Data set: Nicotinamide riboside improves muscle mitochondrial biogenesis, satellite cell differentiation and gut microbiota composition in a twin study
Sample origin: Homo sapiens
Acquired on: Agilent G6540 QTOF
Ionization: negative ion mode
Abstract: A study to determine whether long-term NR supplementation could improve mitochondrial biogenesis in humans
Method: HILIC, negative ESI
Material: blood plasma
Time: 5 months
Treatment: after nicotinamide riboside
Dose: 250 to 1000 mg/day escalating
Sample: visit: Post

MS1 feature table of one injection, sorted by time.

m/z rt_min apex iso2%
1015.009 0.12 1.0e3 -
362.993 0.13 1.4e3 -
316.992 0.15 1.3e3 -
867.003 0.15 1.2e3 -
829.004 0.15 1.1e3 -
254.988 0.15 1.1e3 -
1001.008 0.15 1.1e3 -
813.007 0.16 1.2e3 -
831.005 0.18 1.2e3 -
929.002 0.20 1.1e3 -
705.006 0.21 1.3e3 -
785.009 0.24 1.5e3 -
168.990 0.24 1.1e3 -
747.001 0.25 1.5e3 -
290.993 0.26 1.3e3 -
246.991 0.26 1.1e3 -
525.000 0.27 1.2e3 -
687.001 0.28 1.4e3 -
879.013 0.28 1.3e3 -
813.001 0.29 1.2e3 -
402.993 0.30 1.3e3 -
955.009 0.30 1.0e3 -
278.992 0.31 1.3e3 -
805.001 0.31 1.2e3 -
414.993 0.33 1.4e3 -
316.992 0.36 1.4e3 -
286.988 0.36 1.3e3 -
901.006 0.44 1.3e3 -
907.006 0.44 1.3e3 -
947.008 0.45 1.3e3 -
985.011 0.45 1.2e3 -
789.002 0.46 1.5e3 -
921.007 0.46 1.5e3 -
260.993 0.46 1.4e3 -
979.009 0.46 1.3e3 -
944.987 0.46 1.3e3 -
955.008 0.46 1.2e3 -
897.006 0.47 1.4e3 -
893.005 0.47 1.4e3 -
919.009 0.47 1.3e3 -
1023.010 0.47 1.2e3 -
1025.008 0.47 1.2e3 -
993.006 0.47 1.1e3 -
975.009 0.47 1.1e3 -
823.004 0.48 1.5e3 -
871.006 0.48 1.4e3 -
851.004 0.48 1.4e3 -
859.007 0.48 1.4e3 -
887.005 0.48 1.3e3 -
865.004 0.48 1.3e3 -
867.000 0.48 1.2e3 -
208.985 0.48 1.2e3 -
977.008 0.48 1.2e3 -
1007.015 0.48 1.1e3 -
989.004 0.48 1.1e3 -
1071.013 0.48 1.0e3 -
1047.007 0.48 1.0e3 -
925.004 0.49 1.5e3 -
853.006 0.49 1.4e3 -
1035.005 0.49 1.4e3 -
923.008 0.49 1.3e3 -
953.007 0.49 1.3e3 -
1013.017 0.49 1.3e3 -
867.006 0.49 1.2e3 -
969.011 0.49 1.2e3 -
927.002 0.49 1.2e3 -
1011.006 0.49 1.1e3 -
1049.011 0.49 1.1e3 -
1029.008 0.49 1.0e3 -
1041.008 0.49 1.0e3 -
875.006 0.50 1.3e3 -
935.009 0.50 1.2e3 -
1051.012 0.50 1.0e3 -
943.006 0.51 1.3e3 -
911.007 0.51 1.2e3 -
1005.006 0.51 1.2e3 -
1079.009 0.51 1.1e3 -
879.007 0.52 1.4e3 -
895.003 0.52 1.2e3 -
837.002 0.52 1.2e3 -
929.010 0.52 1.2e3 -
1125.008 0.52 1.1e3 -
1007.008 0.52 1.1e3 -
829.000 0.53 1.3e3 -
209.004 0.63 1.1e3 -
987.014 0.65 1.2e3 -
789.005 0.67 1.4e3 -
212.991 0.67 1.4e3 -
735.006 0.67 1.3e3 -
293.176 0.67 1.1e3 -
965.012 0.67 1.0e3 -
743.003 0.69 1.5e3 -
236.985 0.69 1.2e3 -
753.001 0.70 1.3e3 -
763.004 0.70 1.2e3 -
204.992 0.70 1.0e3 -
829.006 0.72 1.4e3 -
771.004 0.72 1.2e3 -
811.013 0.73 1.1e3 -
92.007 0.73 1.1e3 -
